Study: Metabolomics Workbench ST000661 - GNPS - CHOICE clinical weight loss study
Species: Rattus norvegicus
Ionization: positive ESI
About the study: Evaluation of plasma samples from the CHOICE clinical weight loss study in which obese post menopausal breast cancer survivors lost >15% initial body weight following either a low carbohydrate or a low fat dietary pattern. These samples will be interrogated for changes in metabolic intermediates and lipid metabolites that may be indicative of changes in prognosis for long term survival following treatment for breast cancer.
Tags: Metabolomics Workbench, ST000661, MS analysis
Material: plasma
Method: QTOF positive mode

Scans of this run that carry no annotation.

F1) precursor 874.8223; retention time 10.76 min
263.2369, 28; 265.2515, 20; 575.5062, 999; 576.5079, 66; 577.5205, 958;
600.5076, 35; 601.5215, 978; 603.5328, 75; 857.7638, 152; 872.0281, 22

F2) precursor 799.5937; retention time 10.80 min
147.1169, 14; 243.2119, 13; 247.2447, 12; 287.2779, 10; 343.1964, 480;
343.2291, 11; 371.2298, 18; 397.3870, 140; 403.2072, 19; 403.2289, 24;
411.0429, 12; 723.6243, 18; 799.5936, 999

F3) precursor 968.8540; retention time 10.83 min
177.1604, 26; 259.2465, 130; 585.4984, 25; 597.4880, 50; 599.5041, 379;
600.5110, 30; 601.5151, 25; 603.5411, 24; 619.5685, 157; 622.5908, 24;
623.5906, 44; 625.5306, 35; 626.5206, 29; 641.5538, 23; 645.5914, 56;
647.5076, 267; 647.5997, 121; 653.5481, 40; 653.5844, 22; 664.6395, 48;
669.5787, 104; 670.5908, 27; 671.6027, 645; 673.6134, 117; 681.5871, 27;
883.7756, 638; 883.8209, 28; 910.7985, 999; 933.8470, 31; 947.7946, 67;
947.8281, 23; 951.8488, 416

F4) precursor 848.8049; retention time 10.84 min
549.4898, 279; 550.4930, 37; 551.5032, 548; 561.5266, 44; 575.5060, 999;
577.5238, 166; 603.5402, 94; 831.7481, 32

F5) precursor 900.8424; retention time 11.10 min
599.5082, 73; 600.5101, 41; 601.5201, 999; 602.5238, 73; 603.5342, 614;
865.7630, 23; 883.7784, 163

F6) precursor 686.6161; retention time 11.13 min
93.0868, 23; 179.1828, 32; 277.2720, 140; 289.2787, 27; 369.3496, 206;
645.6203, 999; 686.6060, 342; 686.6256, 265

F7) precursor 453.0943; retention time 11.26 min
217.0172, 359; 259.0652, 999; 453.0960, 382

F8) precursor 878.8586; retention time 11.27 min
565.5576, 47; 576.5059, 96; 577.5208, 999; 578.5227, 519; 579.5337, 874;
579.5698, 586; 580.5403, 67; 591.5563, 81; 591.5757, 66; 598.4891, 99;
603.5308, 78; 604.5405, 408; 605.5497, 955; 622.4927, 72; 861.8251, 76;
875.9328, 86; 875.9785, 49

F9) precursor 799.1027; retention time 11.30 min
217.0186, 514; 393.0432, 34; 411.0476, 999; 587.0667, 78; 605.0781, 297;
781.0765, 33; 781.0990, 21; 799.1093, 116

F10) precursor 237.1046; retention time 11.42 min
88.9374, 55; 114.9526, 54; 116.9684, 999; 134.9782, 78; 152.9885, 32;
195.0363, 792

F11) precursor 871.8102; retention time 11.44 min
195.0368, 63; 245.2248, 11; 263.2390, 20; 338.2836, 10; 548.5060, 17;
550.4801, 30; 572.4779, 13; 573.4930, 173; 574.4919, 266; 576.5053, 70;
577.5197, 15; 577.5317, 9; 597.4898, 22; 598.4907, 99; 598.5198, 9;
599.5044, 86; 599.5318, 9; 599.5570, 9; 600.5106, 249; 601.5170, 9;
602.5322, 30; 615.4984, 21; 811.5809, 37; 836.7482, 11; 854.7342, 141;
871.8050, 999

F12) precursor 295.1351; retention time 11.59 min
116.9685, 556; 134.9789, 59; 195.0362, 874; 237.0835, 999

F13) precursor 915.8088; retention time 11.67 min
59.0638, 55; 59.0735, 11; 599.5020, 6; 618.5085, 15; 618.5511, 15;
721.4595, 8; 721.4832, 36; 798.6915, 9; 830.7132, 7; 833.5856, 7;
855.5009, 7; 855.7031, 7; 857.7613, 10; 879.7239, 7; 898.8053, 10;
912.8049, 10; 915.8168, 999

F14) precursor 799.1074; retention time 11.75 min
217.0179, 527; 393.0388, 25; 411.0478, 999; 587.0592, 84; 605.0770, 323;
781.0870, 34; 799.1093, 130

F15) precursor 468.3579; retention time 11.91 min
146.8776, 33; 188.0430, 55; 189.0540, 19; 189.0695, 46; 195.0364, 96;
202.0592, 225; 217.0195, 10; 243.1001, 21; 257.1208, 32; 274.1407, 33;
425.3402, 209; 425.3759, 24; 427.0220, 28; 427.1094, 174; 445.0136, 14;
468.3570, 999

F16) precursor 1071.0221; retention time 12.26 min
547.4766, 8; 575.5065, 101; 601.5228, 18; 603.5377, 15; 682.9580, 17;
685.6182, 8; 687.6323, 10; 769.7114, 14; 771.7294, 26; 773.7429, 166;
797.7432, 113; 825.7811, 7; 876.9925, 24; 1035.9830, 6; 1053.0110, 15;
1053.9851, 31; 1071.0126, 999

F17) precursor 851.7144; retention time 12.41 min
549.4976, 6; 550.4921, 7; 551.5055, 30; 552.5102, 56; 577.5219, 71;
578.5249, 139; 606.5614, 6; 623.5080, 5; 800.6390, 6; 816.6747, 8;
849.0128, 7; 851.7139, 999

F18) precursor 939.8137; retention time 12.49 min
59.0642, 50; 854.7351, 119; 857.7542, 6; 879.7485, 56; 881.7605, 103;
939.8162, 999

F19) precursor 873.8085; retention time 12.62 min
263.2368, 25; 573.4894, 87; 574.4921, 167; 575.5054, 483; 576.5082, 999;
577.5225, 21; 578.5235, 35; 599.5065, 243; 600.5089, 563; 601.5217, 80;
602.5251, 161; 838.7452, 32; 856.7520, 370; 871.0076, 32

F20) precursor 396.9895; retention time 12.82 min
104.9944, 22; 201.0455, 24; 202.0479, 22; 203.0268, 21; 203.0642, 56;
217.0188, 63; 232.9821, 21; 239.0007, 141; 277.0273, 52; 314.9871, 999;
332.9984, 31; 336.9786, 60; 338.9709, 41; 396.9903, 983

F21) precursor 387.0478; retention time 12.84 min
114.9543, 31; 116.9686, 290; 128.9675, 27; 132.9637, 29; 132.9992, 31;
134.9773, 45; 152.9906, 27; 156.9997, 54; 175.0103, 20; 193.0195, 250;
193.0569, 141; 193.0843, 32; 195.0362, 999; 217.0190, 58; 305.0262, 24;
327.0767, 38; 369.0406, 290; 387.0487, 126

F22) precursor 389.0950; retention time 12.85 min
116.9688, 320; 134.9790, 54; 152.9893, 29; 195.0368, 999; 371.0564, 168

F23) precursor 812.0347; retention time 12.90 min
441.9870, 127; 515.8995, 40; 531.8991, 28; 575.9608, 35; 616.1826, 30;
618.0073, 999; 618.1852, 39; 812.0354, 248

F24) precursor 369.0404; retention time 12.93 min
88.9363, 14; 114.9527, 13; 116.9667, 174; 128.9669, 72; 130.9855, 7;
132.9613, 31; 144.9707, 7; 148.8983, 15; 152.9952, 15; 156.9973, 105;
159.0172, 40; 159.0268, 11; 175.0114, 40; 175.0875, 16; 181.0183, 8;
182.8392, 47; 193.0210, 159; 195.0350, 302; 206.8722, 43; 224.8789, 9;
226.9184, 18; 264.9663, 24; 266.9420, 34; 283.9439, 10; 308.9800, 42;
312.8769, 21; 326.9925, 196; 350.9368, 23; 351.0182, 39; 351.0340, 11;
369.0407, 999

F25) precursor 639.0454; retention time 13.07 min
116.9696, 132; 134.9773, 30; 195.0361, 999; 371.0522, 180; 389.0665, 118;
418.0011, 26; 418.0209, 21; 445.0085, 87; 445.0284, 63; 454.9283, 22;
462.8886, 22; 500.8056, 23; 516.8597, 29; 518.7535, 35; 518.9052, 53;
518.9800, 24; 534.7947, 27; 564.9948, 25; 576.8996, 31; 578.8860, 56;
578.9448, 50; 579.0021, 25; 602.7807, 25; 612.0406, 80; 620.9119, 32;
639.0491, 341

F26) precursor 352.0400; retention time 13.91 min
146.8746, 134; 148.8878, 234; 195.0354, 62; 208.8744, 24; 232.9831, 999;
250.9905, 119; 293.0048, 750; 310.9739, 88; 334.0273, 46
